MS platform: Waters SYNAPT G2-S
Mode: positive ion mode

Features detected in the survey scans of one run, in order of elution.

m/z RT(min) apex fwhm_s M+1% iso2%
191.138 7.03 4.2e2 4 - -
181.927 7.04 2.6e2 1 - -
183.108 7.04 3.1e2 1 - -
104.001 7.07 3.1e2 2 - -
199.089 7.08 5.4e2 2 - -
304.213 7.08 3.6e2 2 - -
177.122 7.08 2.9e2 1 - -
284.236 7.09 3.5e2 1 - -
195.907 7.09 3.4e2 7 - -
116.968 7.09 2.5e2 5 - -
259.149 7.09 4.4e2 8 - -
197.124 7.09 2.7e2 2 - -
219.052 7.09 4.3e2 2 - -
192.154 7.09 3.4e2 4 - -
141.977 7.09 2.6e2 2 - -
102.006 7.10 3.3e2 1 - -
157.078 7.11 2.8e2 3 - -
230.887 7.11 3.4e2 4 - -
236.164 7.11 2.4e2 4 - -
503.318 7.12 4.8e2 3 - -
541.274 7.12 4.0e2 4 - -
521.347 7.13 3.8e2 4 - -
156.035 7.13 3.6e2 3 - -
548.379 7.13 2.5e2 4 - -
191.138 7.15 4.0e2 6 - -
213.105 7.16 3.9e2 5 - -
94.958 7.16 2.8e2 5 - -
72.930 7.16 5.8e2 6 - -
284.235 7.17 4.1e2 1 - -
200.140 7.17 4.0e2 4 - -
231.117 7.17 3.8e2 5 - -
259.151 7.17 3.8e2 5 - -
216.124 7.18 2.9e2 5 - -
150.122 7.18 2.5e2 2 - -
130.960 7.19 2.6e2 2 - -
284.292 7.20 2.4e2 5 - -
172.106 7.20 2.7e2 5 - -
236.164 7.20 2.7e2 3 - -
183.110 7.21 3.8e2 3 - -
213.106 7.22 4.3e2 3 - -
151.916 7.22 4.0e2 2 - -
565.376 7.23 3.1e2 4 - -
140.061 7.23 2.9e2 2 - -
199.175 7.24 2.5e2 5 - -
194.113 7.24 4.8e2 3 - -
547.347 7.24 4.2e2 2 - -
192.944 7.24 2.4e2 2 - -
585.304 7.25 5.6e2 1 - -
569.330 7.25 4.9e2 3 38 -
284.235 7.26 2.9e2 1 - -
547.351 7.26 4.5e2 1 - -
192.155 7.26 4.3e2 1 - -
195.907 7.26 3.3e2 4 - -
141.977 7.26 3.1e2 2 - -
141.953 7.26 2.4e2 1 - -
182.184 7.26 3.3e2 1 - -
200.142 7.27 3.2e2 8 - -
585.297 7.27 3.0e2 1 - -
261.130 7.28 4.2e2 3 - -
183.107 7.28 2.7e2 4 - -
190.928 7.28 4.8e2 2 - -
317.050 7.28 2.6e2 3 - -
149.017 7.28 3.7e2 2 - -
229.140 7.29 3.3e2 2 - -
303.177 7.29 2.4e2 1 - -
191.138 7.29 4.9e2 3 - -
197.123 7.29 2.7e2 1 - -
112.949 7.31 3.2e2 5 - -
151.916 7.31 2.6e2 1 - -
293.107 7.32 2.9e2 9 - -
413.270 7.32 2.4e2 3 - -
214.913 7.32 5.4e2 3 - -
72.930 7.33 4.9e2 7 - -
183.108 7.33 2.9e2 6 - -
317.048 7.34 2.6e2 3 - -
216.125 7.34 2.4e2 2 - -
213.109 7.34 3.2e2 2 - -
229.013 7.34 2.8e2 2 - -
194.112 7.35 5.0e2 2 - -
219.051 7.35 3.5e2 12 - -
629.337 7.36 3.0e2 3 44 -
609.407 7.36 3.3e2 3 - -
199.176 7.38 3.2e2 1 - -
279.865 7.38 3.1e2 2 - -
184.107 7.38 3.8e2 6 - -
591.377 7.38 2.9e2 4 - -
284.295 7.38 3.0e2 1 - -
171.143 7.39 5.0e2 3 - -
273.166 7.39 3.2e2 4 - -
261.128 7.39 2.8e2 2 - -
213.041 7.39 2.5e2 1 - -
183.108 7.40 3.3e2 1 - -
229.137 7.40 3.1e2 7 - -
72.930 7.40 4.9e2 4 - -
141.951 7.40 3.7e2 3 - -
231.116 7.40 2.6e2 2 - -
230.887 7.40 3.2e2 2 - -
192.941 7.40 2.8e2 4 - -
268.910 7.41 2.9e2 5 - -
652.432 7.44 5.6e2 3 35 -
182.959 7.44 3.4e2 4 - -
133.080 7.44 3.1e2 5 - -
118.080 7.44 2.4e2 7 - -
312.325 7.44 2.8e2 4 - -
130.960 7.44 2.7e2 7 - -
657.385 7.45 2.7e2 4 - -
156.036 7.45 2.6e2 4 - -
191.936 7.46 3.9e2 3 - -
149.016 7.46 2.8e2 5 - -
284.238 7.46 2.6e2 3 - -
944.379 7.47 3.2e2 4 - -
141.952 7.47 2.8e2 4 - -
173.073 7.48 4.4e2 2 - -
188.159 7.48 6.0e2 2 - -
102.005 7.48 2.9e2 7 - -
358.116 7.49 3.1e2 2 - -
340.212 7.49 2.9e2 3 - -
200.140 7.50 4.0e2 10 - -
366.143 7.51 2.8e2 5 - -
229.139 7.51 2.5e2 3 - -
289.161 7.52 4.8e2 8 - -
696.460 7.52 3.8e2 4 - -
260.183 7.52 3.6e2 4 - -
151.916 7.54 2.8e2 23 - -
284.235 7.54 3.4e2 11 - -
199.176 7.54 2.9e2 4 - -
102.006 7.55 3.3e2 6 - -
158.184 7.55 2.9e2 4 - -
116.969 7.56 2.4e2 10 - -
362.225 7.57 2.9e2 3 - -
335.140 7.57 4.6e2 1 - -
413.271 7.57 3.0e2 7 - -
740.491 7.57 2.7e2 4 - -
179.057 7.57 2.4e2 4 - -
268.908 7.57 2.4e2 2 - -
285.129 7.58 3.1e2 3 - -
137.958 7.58 2.8e2 9 - -
284.293 7.58 2.5e2 9 - -
183.109 7.58 3.2e2 7 - -
177.122 7.59 2.7e2 3 - -
284.238 7.59 2.4e2 2 - -
140.061 7.60 4.0e2 3 - -
219.051 7.60 3.8e2 3 - -
141.952 7.60 3.7e2 3 - -
287.146 7.60 6.0e2 7 - -
104.064 7.60 2.6e2 1 - -
293.109 7.60 2.4e2 3 - -
944.373 7.61 4.2e2 2 - -
179.059 7.61 3.7e2 2 - -
100.104 7.61 2.9e2 4 - -
148.069 7.62 3.0e2 2 - -
384.239 7.62 4.5e2 2 - -
366.142 7.62 2.7e2 2 - -
275.171 7.64 5.3e2 6 - -
199.089 7.64 3.3e2 1 - -
392.752 7.64 3.1e2 4 - -
287.124 7.65 3.9e2 5 - -
230.886 7.65 3.1e2 7 - -
287.141 7.65 2.7e2 6 - -
251.182 7.66 3.7e2 5 - -
183.106 7.66 3.7e2 6 - -
103.948 7.66 2.8e2 9 - -
257.191 7.68 3.2e2 6 - -
141.952 7.68 3.0e2 5 - -
293.107 7.71 4.2e2 4 - -
227.123 7.71 3.3e2 5 - -
118.058 7.71 3.0e2 6 - -
285.130 7.71 2.5e2 8 - -
255.061 7.72 3.4e2 1 - -
245.112 7.72 3.0e2 5 - -
245.136 7.73 3.2e2 5 - -
115.957 7.73 2.6e2 6 - -
199.092 7.73 6.3e2 1 - -
101.052 7.73 2.8e2 4 - -
255.059 7.74 3.4e2 3 - -
348.051 7.74 2.4e2 4 - -
301.060 7.75 4.3e2 3 - -
447.773 7.75 3.4e2 2 - -
156.036 7.75 3.0e2 4 - -
127.068 7.75 3.0e2 2 - -
317.049 7.75 2.7e2 4 - -
139.981 7.76 5.6e2 6 - -
191.936 7.76 3.5e2 1 - -
83.042 7.76 2.9e2 5 - -
282.037 7.77 2.6e2 3 - -
335.143 7.77 3.8e2 2 - -
197.043 7.77 2.7e2 8 - -
149.091 7.77 2.5e2 5 - -
458.795 7.78 2.7e2 5 - -
459.296 7.78 2.8e2 2 - -
289.141 7.78 2.6e2 3 - -
467.809 7.79 2.6e2 3 - -
140.062 7.79 2.5e2 2 - -
219.052 7.79 2.5e2 9 - -
366.143 7.80 2.8e2 3 - -
177.122 7.81 2.6e2 3 - -
100.949 7.81 4.2e2 1 - -
194.112 7.81 3.7e2 6 - -
317.194 7.81 2.7e2 7 - -
195.907 7.82 3.9e2 5 - -
213.105 7.82 2.8e2 3 - -
230.885 7.83 3.0e2 2 - -
489.322 7.83 3.9e2 4 - -
192.154 7.84 2.7e2 2 - -
480.809 7.84 3.7e2 1 - -
489.826 7.86 3.8e2 3 - -
975.362 7.86 3.6e2 1 - -
284.235 7.86 3.3e2 10 - -
213.162 7.86 3.2e2 1 - -
289.140 7.86 2.4e2 6 - -
163.033 7.86 2.4e2 2 - -
281.050 7.87 2.7e2 9 - -
267.155 7.87 2.9e2 4 - -
137.958 7.87 2.8e2 5 - -
502.826 7.87 2.7e2 3 - -
76.998 7.88 2.4e2 3 - -
362.255 7.88 2.5e2 4 - -
227.122 7.88 3.4e2 5 - -
284.237 7.89 4.8e2 1 - -
161.091 7.89 2.6e2 1 - -
190.928 7.89 4.4e2 4 - -
366.141 7.89 2.5e2 2 - -
533.353 7.90 3.6e2 2 - -
151.916 7.90 2.7e2 2 - -
192.154 7.90 3.1e2 4 - -
214.914 7.91 4.0e2 7 - -
524.838 7.92 2.8e2 2 - -
235.044 7.92 2.4e2 3 - -
533.858 7.92 3.5e2 1 - -
102.006 7.92 3.0e2 2 - -
252.024 7.92 2.6e2 1 - -
179.059 7.92 2.5e2 2 - -
183.108 7.92 4.2e2 3 - -
213.106 7.93 3.0e2 8 - -
174.007 7.93 2.5e2 4 - -
116.969 7.93 2.7e2 5 - -
157.078 7.95 2.6e2 7 - -
293.109 7.95 2.6e2 9 - -
141.952 7.95 2.4e2 12 - -
200.139 7.95 5.3e2 4 - -
100.950 7.95 4.9e2 3 - -
233.073 7.95 3.1e2 7 - -
72.929 7.96 4.4e2 5 - -
219.132 7.96 2.6e2 4 - -
243.029 7.99 5.5e2 5 - -
139.000 7.99 3.8e2 3 - -
192.153 8.00 4.3e2 5 - -
284.055 8.00 2.8e2 2 - -
251.015 8.00 2.5e2 4 - -
198.029 8.00 3.4e2 6 - -
151.916 8.03 2.4e2 5 - -
201.882 8.03 2.4e2 5 - -
975.450 8.04 4.4e2 3 - -
186.113 8.04 3.4e2 4 - -
149.017 8.04 3.2e2 1 - -
258.148 8.05 2.6e2 5 - -
274.168 8.05 2.4e2 4 - -
190.928 8.05 4.1e2 2 - -
103.948 8.05 3.3e2 5 - -
104.001 8.05 5.5e2 5 - -
900.567 8.06 3.8e2 4 - -
214.913 8.06 3.6e2 3 - -
219.052 8.06 3.0e2 8 - -
247.081 8.06 3.6e2 4 - -
144.976 8.06 2.8e2 2 - -
194.111 8.06 3.8e2 3 - -
328.005 8.06 2.4e2 3 - -
326.007 8.07 2.4e2 3 - -
237.165 8.08 4.6e2 5 - -
141.977 8.08 3.4e2 9 - -
197.123 8.08 2.9e2 2 - -
158.091 8.09 2.4e2 5 - -
237.169 8.10 3.3e2 4 - -
251.016 8.11 2.8e2 6 - -
237.106 8.11 2.6e2 4 - -
273.108 8.12 4.8e2 5 - -
325.191 8.12 3.1e2 3 - -
170.091 8.12 2.6e2 1 - -
104.063 8.12 5.5e2 7 - -
275.203 8.12 3.4e2 3 - -
115.957 8.12 2.8e2 1 - -
241.065 8.12 3.1e2 6 - -
271.116 8.13 4.3e2 2 - -
273.106 8.13 2.8e2 2 - -
271.113 8.14 5.7e2 4 - -
194.113 8.14 3.0e2 7 - -
118.058 8.15 3.3e2 3 - -
174.007 8.16 3.6e2 8 - -
271.149 8.16 3.6e2 9 - -
252.024 8.16 3.3e2 4 - -
975.198 8.17 2.6e2 2 - -
112.949 8.17 4.0e2 1 - -
173.076 8.18 5.5e2 3 - -
141.952 8.18 3.0e2 2 - -
240.089 8.18 2.6e2 5 - -
167.911 8.19 2.4e2 4 - -
309.228 8.19 4.5e2 3 - -
137.957 8.20 2.5e2 2 - -
214.912 8.20 4.0e2 8 - -
199.176 8.21 2.6e2 8 - -
159.111 8.21 2.4e2 5 - -
118.058 8.21 3.3e2 5 - -
347.186 8.24 5.3e2 4 - -
175.127 8.25 2.4e2 3 - -
393.183 8.25 4.0e2 6 - -
236.167 8.25 2.5e2 1 - -
480.287 8.26 4.9e2 4 - -
309.226 8.26 5.5e2 3 - -
345.189 8.26 2.6e2 6 - -
117.084 8.27 3.0e2 5 - -
130.960 8.27 3.3e2 7 - -
230.139 8.27 3.0e2 3 - -
271.151 8.28 3.7e2 5 - -
462.273 8.28 3.6e2 1 - -
293.109 8.28 3.0e2 7 - -
163.034 8.28 2.4e2 3 - -
462.278 8.29 3.3e2 3 - -
197.123 8.29 2.4e2 5 - -
261.128 8.29 2.4e2 4 - -
309.229 8.29 3.1e2 3 - -
156.036 8.29 2.4e2 12 - -
191.138 8.30 5.1e2 3 - -
119.078 8.30 3.1e2 4 - -
180.075 8.31 2.4e2 4 - -
162.084 8.31 3.8e2 3 - -
213.106 8.31 2.6e2 6 - -
317.049 8.32 4.0e2 2 - -
97.961 8.33 6.4e2 4 - -
284.294 8.33 3.1e2 2 - -
274.171 8.33 2.4e2 4 - -
243.118 8.33 2.5e2 2 - -
302.079 8.34 3.1e2 2 - -
252.021 8.34 2.6e2 3 - -
330.197 8.34 3.3e2 5 - -
413.272 8.34 3.1e2 6 - -
194.113 8.34 3.8e2 4 - -
161.054 8.34 2.5e2 2 - -
284.236 8.35 4.0e2 4 - -
182.185 8.35 3.2e2 15 - -
345.168 8.36 2.6e2 6 - -
255.154 8.36 2.4e2 5 - -
133.057 8.38 6.0e2 4 - -
102.005 8.39 2.8e2 11 - -
255.116 8.39 4.9e2 4 - -
103.948 8.39 3.6e2 10 - -
199.175 8.39 2.8e2 7 - -
155.063 8.39 2.5e2 5 - -
295.047 8.41 4.1e2 2 - -
281.050 8.43 2.4e2 3 - -
77.031 8.43 2.5e2 9 - -
124.080 8.43 2.4e2 7 - -
76.998 8.44 4.2e2 4 - -
284.235 8.44 3.1e2 6 - -
138.037 8.44 3.6e2 7 - -
302.080 8.45 2.7e2 5 - -
151.916 8.45 2.5e2 4 - -
317.048 8.45 2.8e2 4 - -
118.023 8.46 3.1e2 2 - -
197.124 8.46 3.0e2 2 - -
192.154 8.47 4.7e2 8 - -
214.914 8.47 3.6e2 5 - -
271.149 8.47 6.0e2 6 - -
213.105 8.47 2.5e2 4 - -
184.879 8.50 2.5e2 10 - -
258.051 8.50 2.4e2 6 - -
163.069 8.50 2.4e2 6 - -
601.905 8.54 5.4e2 4 - -
433.146 8.54 4.3e2 6 - -
458.791 8.54 3.9e2 5 - -
289.798 8.54 3.6e2 7 - -
211.128 8.54 3.6e2 8 - -
681.391 8.54 3.0e2 8 - -
953.652 8.56 6.4e2 6 - -
660.399 8.56 5.8e2 5 - -
740.530 8.56 4.9e2 5 - -
390.146 8.56 4.1e2 6 - -
459.790 8.56 3.9e2 5 - -
1014.624 8.56 3.3e2 7 - -
586.429 8.56 3.1e2 6 - -
481.292 8.58 5.7e2 4 - -
289.816 8.58 5.4e2 5 - -
145.116 8.58 3.2e2 6 - -
289.426 8.59 6.2e2 6 - -
313.095 8.59 5.5e2 8 - -
515.783 8.59 3.3e2 6 - -
289.174 8.59 3.1e2 7 - -
678.381 8.59 2.6e2 5 - -
930.643 8.60 3.4e2 2 - -
586.929 8.60 2.9e2 7 - -
655.387 8.60 2.6e2 7 - -
948.630 8.60 4.2e2 5 - -
614.404 8.60 3.8e2 7 - -
440.164 8.60 3.7e2 5 - -
135.014 8.60 2.4e2 4 - -
969.631 8.62 3.4e2 9 - -
727.392 8.62 4.6e2 8 - -
659.369 8.62 4.3e2 2 - -
682.408 8.62 3.7e2 9 - -
108.998 8.63 5.3e2 4 - -
666.416 8.63 3.5e2 5 - -
